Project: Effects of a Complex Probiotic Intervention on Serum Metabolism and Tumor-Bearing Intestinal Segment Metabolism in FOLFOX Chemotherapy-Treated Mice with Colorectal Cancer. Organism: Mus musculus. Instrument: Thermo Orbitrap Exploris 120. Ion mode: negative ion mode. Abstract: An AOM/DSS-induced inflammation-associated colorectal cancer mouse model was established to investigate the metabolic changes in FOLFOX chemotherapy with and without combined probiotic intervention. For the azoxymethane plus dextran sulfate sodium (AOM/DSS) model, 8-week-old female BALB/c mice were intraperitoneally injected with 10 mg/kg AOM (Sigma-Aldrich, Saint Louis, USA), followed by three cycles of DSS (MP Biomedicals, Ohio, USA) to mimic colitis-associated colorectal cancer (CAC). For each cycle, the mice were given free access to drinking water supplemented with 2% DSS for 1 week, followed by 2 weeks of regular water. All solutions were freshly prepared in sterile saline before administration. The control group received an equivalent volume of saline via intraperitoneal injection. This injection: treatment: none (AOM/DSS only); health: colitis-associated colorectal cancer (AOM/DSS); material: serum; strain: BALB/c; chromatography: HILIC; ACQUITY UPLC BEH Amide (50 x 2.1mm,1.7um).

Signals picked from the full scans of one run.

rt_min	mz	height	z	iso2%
2.85	306.031	2.5e5	-	-
2.85	179.107	2.1e5	-	-
2.85	157.025	2.0e5	-	-
2.85	155.045	1.6e5	-	-
2.85	260.076	1.4e5	-	-
2.85	141.004	9.4e4	-	-
2.85	179.072	9.1e4	-	-
2.85	215.053	8.0e4	-	-
2.86	82.029	4.4e5	-	-
2.86	208.984	2.7e5	-	-
2.86	223.096	1.8e5	-	-
2.86	367.151	1.0e5	-	-
2.86	204.055	6.6e4	-	-
2.87	126.011	1.2e6	-	-
2.87	137.035	5.8e5	-	-
2.87	124.016	3.2e5	-	-
2.87	225.087	2.0e5	-	-
2.87	539.001	9.7e4	-	-
2.87	427.125	9.1e4	-	-
2.87	331.081	7.8e4	-	-
2.87	271.091	6.4e4	-	-
2.88	251.017	9.3e5	-	-
2.88	235.081	6.8e5	-	-
2.88	521.032	5.3e5	-	-
2.88	501.045	4.9e5	-	-
2.88	411.981	4.5e5	-	-
2.88	537.003	4.3e5	-	-
2.88	278.980	3.6e5	-	-
2.88	787.029	3.2e5	-	-
2.88	554.156	2.7e5	-	-
2.88	662.017	2.6e5	-	-
2.88	387.106	1.8e5	-	-
2.88	257.238	1.4e5	-	-
2.88	180.999	1.3e5	-	-
2.88	381.083	1.1e5	-	-
2.88	166.017	1.1e5	-	-
2.88	331.011	1.1e5	-	-
2.88	238.092	1.0e5	-	-
2.88	233.055	9.5e4	-	-
2.88	395.097	7.2e4	-	-
